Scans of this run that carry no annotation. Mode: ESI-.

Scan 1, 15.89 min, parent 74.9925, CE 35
m/z 74.9925:1.00

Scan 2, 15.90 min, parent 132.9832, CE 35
m/z 132.9832:1.00 106.0398:0.01 93.0000:0.04 92.0323:0.01 91.0289:0.01 74.9925:0.09 65.0133:0.01

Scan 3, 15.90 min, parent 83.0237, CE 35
m/z 83.0238:1.00 68.0003:0.01 65.9973:0.01 65.0133:0.01

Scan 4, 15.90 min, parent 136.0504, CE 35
m/z 136.0505:1.00 125.1305:0.16 118.0398:0.26 109.0396:0.33 106.0400:0.15 96.0317:0.35 94.0396:0.18 87.0383:0.13 78.9578:0.34 77.9580:0.14 76.9902:0.16 67.0289:0.14 65.0133:0.22

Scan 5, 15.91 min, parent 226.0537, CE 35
m/z 226.0540:0.62 212.9431:0.03 199.1904:0.03 156.0116:1.00 152.9167:0.03 141.0006:0.26 120.0556:0.03 92.0493:0.08 74.9926:0.07 64.9692:0.03 63.9612:0.05 57.0334:0.89

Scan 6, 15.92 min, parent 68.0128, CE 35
m/z 68.0129:1.00 65.9973:0.04 50.0024:0.40

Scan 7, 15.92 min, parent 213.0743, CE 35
m/z 213.0779:1.00 157.0151:0.02 156.0116:0.02 149.1155:0.11 148.1121:0.01 147.0998:0.06 146.0964:0.01 142.0041:0.05 141.0005:0.04 137.0461:0.02 136.0427:0.03 93.0526:0.03 93.0333:0.01 92.0493:0.03 66.9648:0.01 65.9684:0.02 64.9690:0.20 63.9612:0.09

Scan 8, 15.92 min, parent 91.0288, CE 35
m/z 91.0289:1.00 75.9761:0.05 75.9610:0.06 74.9895:0.79 59.9661:0.07 50.0024:0.17

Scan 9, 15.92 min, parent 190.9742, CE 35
m/z 190.9742:1.00 172.9634:0.01 164.9387:0.06 150.9583:0.02 134.9809:0.01 132.9832:0.02 111.0075:0.01 108.0554:0.01 90.9701:0.02 74.9926:0.01

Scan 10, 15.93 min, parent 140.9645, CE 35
m/z 74.9925:1.00 63.9612:0.05

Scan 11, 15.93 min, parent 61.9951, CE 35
m/z 61.9952:0.32 61.9871:1.00 60.9919:0.01

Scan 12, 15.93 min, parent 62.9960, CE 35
m/z 62.9961:1.00 60.9919:0.01

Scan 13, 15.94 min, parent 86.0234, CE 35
m/z 86.0235:1.00 72.9965:0.08 70.9342:0.08 59.0126:0.08 54.9019:0.07

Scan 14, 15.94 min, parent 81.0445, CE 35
m/z 81.0446:1.00 78.9577:0.01 65.0133:0.19 64.0180:0.06

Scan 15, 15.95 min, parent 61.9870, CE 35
m/z 61.9952:0.31 61.9871:1.00 60.9919:0.01

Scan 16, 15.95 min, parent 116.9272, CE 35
m/z 116.9273:1.00 99.9245:0.21 92.9509:0.01 90.0084:0.03 76.9899:0.01 73.0282:0.04 71.0489:0.01 59.0126:0.01

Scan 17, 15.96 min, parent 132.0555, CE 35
m/z 132.0556:1.00 105.0445:0.27 93.0000:0.07 91.0289:1.00 81.0445:0.21 74.9924:0.21 67.0289:0.67 65.0132:0.14 58.0286:0.05

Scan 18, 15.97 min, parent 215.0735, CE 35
m/z 215.0735:1.00 192.9508:0.04 188.9533:0.02 174.9404:0.05 159.0107:0.03 149.1155:0.13 148.9609:0.20 147.0998:0.08 144.0080:0.04 143.9997:0.05 142.9964:0.03 138.0387:0.03 132.9833:0.03 93.0526:0.04 92.0493:0.02 74.9925:0.03 66.9648:0.22 65.9570:0.10

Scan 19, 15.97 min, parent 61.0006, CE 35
m/z 60.9919:1.00

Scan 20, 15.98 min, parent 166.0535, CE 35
m/z 166.0535:1.00 157.8134:0.01 150.0082:0.01 139.0498:0.01 136.9187:0.01 136.1012:0.01 133.0235:0.01 124.0505:0.03 122.0318:0.02 97.0393:0.02 82.0398:0.04 81.0445:0.02 80.9639:0.04 79.9561:0.48 74.9926:0.02

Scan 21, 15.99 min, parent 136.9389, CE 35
m/z 136.9390:1.00 116.8799:0.01 93.0335:0.01 81.0445:0.01 78.9578:0.02 72.9441:0.01 67.0290:0.01

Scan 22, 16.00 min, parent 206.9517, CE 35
m/z 206.9518:1.00 132.9832:0.07 74.9925:0.01

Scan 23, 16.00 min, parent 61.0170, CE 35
m/z 60.9918:1.00

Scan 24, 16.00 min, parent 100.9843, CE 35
m/z 74.9925:1.00 63.9949:0.12 60.9918:0.18 58.0286:0.37 56.9946:0.35

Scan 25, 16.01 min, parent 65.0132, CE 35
m/z 65.0133:1.00 64.9691:0.01 64.0055:0.02

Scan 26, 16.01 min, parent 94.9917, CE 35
m/z 76.9688:1.00

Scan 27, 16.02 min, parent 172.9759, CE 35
m/z 172.9760:0.90 154.9586:0.08 154.9465:0.08 146.0715:0.02 146.0350:0.05 133.9840:0.03 132.9832:1.00 132.0556:0.07 119.0238:0.03 91.0289:0.04 90.9701:0.14 74.9925:0.47 65.0133:0.06

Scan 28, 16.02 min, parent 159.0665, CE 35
m/z 159.0666:0.81 140.9645:0.06 135.9816:0.10 132.9832:0.11 132.0557:0.51 119.0477:0.15 118.9409:0.23 118.0400:0.28 106.0398:0.79 93.0525:0.22 91.0289:0.09 90.9701:0.15 90.0085:0.07 89.0132:0.07 78.9176:1.00 76.9901:0.26 74.9926:0.81 65.0133:0.44

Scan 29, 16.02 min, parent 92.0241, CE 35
m/z 92.0241:0.62 65.0133:1.00 64.0181:0.02 51.0057:0.02 50.0024:0.06

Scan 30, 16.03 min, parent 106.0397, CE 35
m/z 106.0398:1.00 79.0289:0.01 65.0133:0.15 64.0180:0.11

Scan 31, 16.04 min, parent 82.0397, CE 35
m/z 82.0398:1.00 75.0505:0.02 66.0085:0.09 65.9972:0.16 64.0181:0.11 59.0338:0.02 57.9002:0.02

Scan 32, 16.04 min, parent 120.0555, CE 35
m/z 120.0555:1.00 117.1390:0.01 94.9917:0.04 84.0791:0.01 79.0290:0.03 65.9972:0.02 65.0132:0.04 61.9871:0.02

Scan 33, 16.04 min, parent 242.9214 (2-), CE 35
m/z 255.9119:0.20 251.9133:0.17 242.9218:1.00 238.9205:0.31 230.4317:0.25 229.9325:0.71 229.9156:0.22 229.4331:0.21 220.7927:0.51 216.9420:0.42 216.9250:0.29 207.9480:0.55 203.9527:0.22 194.9583:0.27 176.9317:0.77 82.5633:0.17 76.9900:0.24 74.9925:0.89

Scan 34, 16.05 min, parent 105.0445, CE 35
m/z 105.0446:1.00 101.9918:0.02 93.9124:0.02 90.8865:0.02 65.0133:0.06 64.0180:0.29 63.9009:0.01 61.9298:0.02 51.0737:0.01

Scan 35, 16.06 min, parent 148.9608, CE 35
m/z 148.9608:1.00 106.0398:0.02 75.9933:0.01 74.9925:0.58

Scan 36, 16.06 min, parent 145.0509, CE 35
m/z 145.0510:0.43 118.0399:1.00 101.0203:0.04 100.9246:0.12 77.0133:0.12 65.0134:0.04 64.0180:0.07

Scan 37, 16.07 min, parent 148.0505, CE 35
m/z 148.0507:0.34 146.0965:0.09 121.0398:0.06 120.0555:0.04 106.0398:0.11 105.0446:0.04 92.0492:0.07 87.0063:0.02 81.9276:0.02 81.0448:0.02 74.9926:1.00 65.9973:0.03 65.0132:0.11

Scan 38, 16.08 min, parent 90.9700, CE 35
m/z 90.9701:1.00 74.9895:0.09 59.9660:0.01 50.0024:0.06

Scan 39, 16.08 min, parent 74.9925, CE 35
m/z 74.9925:1.00 59.9660:0.01

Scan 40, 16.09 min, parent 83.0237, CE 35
m/z 83.0238:1.00 68.0003:0.01 65.0133:0.01 56.0004:0.01

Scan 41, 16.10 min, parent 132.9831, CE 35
m/z 132.9832:1.00 106.0398:0.01 93.0001:0.03 91.0289:0.02 74.9925:0.09 67.0289:0.01 65.0134:0.02

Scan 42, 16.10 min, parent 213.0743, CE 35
m/z 213.0779:1.00 157.0152:0.02 156.0115:0.02 149.1155:0.11 148.1122:0.02 147.0998:0.07 146.0965:0.01 142.0040:0.05 141.0006:0.04 137.0463:0.02 136.0427:0.03 93.0526:0.04 92.0493:0.03 66.9648:0.01 65.9684:0.02 64.9690:0.22 63.9612:0.10

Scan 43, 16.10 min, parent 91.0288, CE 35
m/z 91.0290:1.00 83.0924:0.02 74.9896:0.38 72.9941:0.02 72.9796:0.03 69.9522:0.02 64.0181:0.05 59.9661:0.05 50.0024:0.25

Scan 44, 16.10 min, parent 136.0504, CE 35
m/z 136.0507:1.00 118.0400:0.41 109.0395:0.43 106.0400:0.29 96.0317:0.49 95.0237:0.22 94.0399:0.20 81.0446:0.20 78.9578:0.20 76.9902:0.19 70.9039:0.16 68.9522:0.15 67.0289:0.22 65.0133:0.22 63.9612:0.15

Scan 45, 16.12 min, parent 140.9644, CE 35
m/z 74.9925:1.00 63.9612:0.07

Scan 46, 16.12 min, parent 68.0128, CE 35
m/z 68.0129:1.00 65.9973:0.04 50.0024:0.39

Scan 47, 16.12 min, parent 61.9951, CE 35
m/z 61.9952:0.35 61.9871:1.00 60.9919:0.01

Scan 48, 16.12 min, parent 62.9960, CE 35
m/z 62.9961:1.00 60.9919:0.01

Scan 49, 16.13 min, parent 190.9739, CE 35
m/z 190.9741:1.00 164.9385:0.06 150.9583:0.02 132.9833:0.02 111.0076:0.01 108.0554:0.01 90.9700:0.02 74.9925:0.01

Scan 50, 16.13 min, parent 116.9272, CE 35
m/z 116.9273:1.00 99.9245:0.20 90.0085:0.04 73.0282:0.04 57.0333:0.01

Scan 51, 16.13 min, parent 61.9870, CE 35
m/z 61.9951:0.33 61.9871:1.00 60.9919:0.01

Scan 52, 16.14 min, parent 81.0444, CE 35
m/z 81.0445:1.00 65.0133:0.16 64.0180:0.05

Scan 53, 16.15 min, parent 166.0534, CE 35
m/z 166.0535:1.00 124.0506:0.04 123.0552:0.02 122.0317:0.01 97.0395:0.03 90.0086:0.01 82.0397:0.03 81.0444:0.02 80.9639:0.03 79.9561:0.42 74.9924:0.02 72.8818:0.01 69.8851:0.01

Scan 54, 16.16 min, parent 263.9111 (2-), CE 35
m/z 272.9163:0.27 263.9123:0.31 259.9260:0.52 259.4283:0.51 251.4230:0.25 250.9227:0.96 250.9101:0.33 250.4129:0.31 238.4329:0.40 237.9323:1.00 237.9207:0.32 228.9269:0.26 225.4430:0.44 224.9426:0.88 217.1808:0.47 216.4381:0.25 215.9371:0.61 202.9473:0.35

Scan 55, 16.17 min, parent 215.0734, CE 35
m/z 215.0736:1.00 192.9512:0.03 174.9404:0.06 159.0107:0.03 149.1155:0.14 148.9609:0.19 147.0999:0.07 144.0081:0.06 143.9997:0.05 142.9963:0.03 139.0420:0.02 138.0385:0.03 132.9832:0.03 93.0527:0.04 92.0494:0.03 74.9926:0.02 66.9648:0.21 65.9570:0.12

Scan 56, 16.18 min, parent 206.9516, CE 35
m/z 206.9518:1.00 188.9412:0.01 148.9607:0.01 132.9832:0.07 74.9926:0.01

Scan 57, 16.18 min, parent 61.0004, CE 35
m/z 60.9918:1.00

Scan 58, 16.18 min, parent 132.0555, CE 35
m/z 132.0556:0.91 130.0393:0.02 118.9171:0.02 105.0445:0.33 93.0000:0.04 91.0289:1.00 90.0165:0.03 81.0445:0.17 77.0131:0.03 74.9926:0.19 67.0289:0.65 66.0338:0.03 65.0132:0.16 64.0181:0.06 64.0115:0.03 50.0024:0.05

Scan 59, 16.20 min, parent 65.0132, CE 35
m/z 65.0133:1.00 64.9691:0.01 64.0054:0.03

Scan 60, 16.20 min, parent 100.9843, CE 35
m/z 81.9260:0.12 74.9926:1.00 72.0221:0.13 62.0588:0.12 60.9919:0.18 58.0286:0.59 56.9946:0.41

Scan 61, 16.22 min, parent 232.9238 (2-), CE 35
m/z 428.5287:0.06 371.9841:0.05 363.4166:0.06 338.8958:0.16 279.8829:0.05 276.9429:0.27 258.9437:0.34 250.9631:1.00 232.9235:0.19 226.8519:0.06 219.9337:0.16 210.9163:0.09 206.9518:0.21 192.9715:0.65 103.7572:0.05 74.9925:0.37 64.2541:0.06 62.7115:0.05

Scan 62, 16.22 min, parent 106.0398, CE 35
m/z 106.0398:1.00 79.0289:0.01 65.0133:0.14 64.0180:0.11

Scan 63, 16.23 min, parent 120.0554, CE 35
m/z 120.0555:1.00 105.0320:0.02 94.9918:0.02 93.0446:0.01 93.0083:0.01 79.0288:0.05 65.0133:0.03 61.9871:0.03

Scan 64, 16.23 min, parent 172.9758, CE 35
m/z 172.9761:1.00 154.9588:0.08 154.9467:0.08 146.0714:0.03 146.0351:0.09 133.9840:0.04 132.9833:0.99 132.0557:0.09 131.0353:0.03 130.0403:0.02 119.0240:0.05 106.0399:0.04 105.0447:0.03 91.0289:0.05 90.9701:0.16 74.9926:0.52 67.0289:0.03 65.0133:0.06

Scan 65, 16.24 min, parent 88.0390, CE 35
m/z 88.0391:1.00 86.1660:0.10 75.9975:0.10 75.5829:0.11 69.2542:0.10 66.3953:0.09 63.6815:0.12 61.2037:0.09 61.0906:0.09 59.5788:0.09 53.6666:0.11

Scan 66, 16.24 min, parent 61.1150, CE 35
m/z 60.9919:1.00

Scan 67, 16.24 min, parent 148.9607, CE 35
m/z 148.9608:1.00 106.0398:0.01 75.9933:0.01 74.9925:0.59

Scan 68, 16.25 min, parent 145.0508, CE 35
m/z 145.0509:0.39 118.0399:1.00 105.0319:0.05 100.9247:0.14 81.0446:0.04 77.0133:0.09 65.0133:0.09 64.0180:0.06 56.0779:0.04

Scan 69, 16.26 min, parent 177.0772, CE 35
m/z 177.0773:0.11 150.9585:0.23 150.0663:0.10 148.9608:0.06 137.9399:0.04 136.9786:0.08 136.9390:1.00 136.0506:0.04 135.0666:0.04 134.0719:0.05 134.0353:0.04 118.0401:0.05 108.0555:0.06 106.0398:0.07 82.0398:0.08 76.9901:0.05 65.0133:0.04 61.9871:0.05

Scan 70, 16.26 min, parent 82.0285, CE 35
m/z 82.0286:1.00 66.0085:0.07 65.9973:0.07 64.0181:0.03 54.0314:0.02 50.9438:0.02

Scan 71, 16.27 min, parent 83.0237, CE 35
m/z 83.0238:1.00 69.8985:0.01 68.0003:0.01 65.0133:0.02 61.0309:0.01 56.0056:0.01

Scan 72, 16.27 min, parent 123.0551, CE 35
m/z 123.0552:1.00 100.9606:0.05 97.0598:0.04 96.0443:0.08 95.0602:0.07 95.0236:0.04 89.0865:0.04 82.0398:0.06 82.0285:0.28 81.0445:0.87 65.0133:0.14 64.0180:0.11 58.0286:0.15

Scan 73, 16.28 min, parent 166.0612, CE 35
m/z 139.0503:0.03 129.1560:0.03 128.1087:0.03 124.0869:0.03 124.0505:0.12 123.9768:0.03 122.0317:0.05 97.0395:0.08 82.0398:0.06 81.0445:0.06 80.9639:0.08 79.9561:1.00 74.9925:0.06 65.9973:0.03 51.9128:0.03

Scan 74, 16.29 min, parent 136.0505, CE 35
m/z 136.0507:1.00 127.1533:0.20 118.0398:0.47 109.0396:0.38 106.0398:0.27 96.0316:0.41 95.0238:0.26 94.0396:0.25 93.0445:0.17 81.0445:0.25 78.9578:0.36 77.0132:0.16 76.9900:0.20 75.9933:0.18 69.0519:0.17 67.0289:0.39 66.9747:0.17 65.0132:0.26

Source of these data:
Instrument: Q Exactive
Material: marine particulate matter on filter
Treatment: 13C7,15N-labelled homarine
Latitude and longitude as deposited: 48.15 N, 123.01 W
Dose: 90 nM
Setting: Puget Sound seawater, 8 m depth, summer
Time: 0 hours
Method: HILIC negative mode DDA
Title: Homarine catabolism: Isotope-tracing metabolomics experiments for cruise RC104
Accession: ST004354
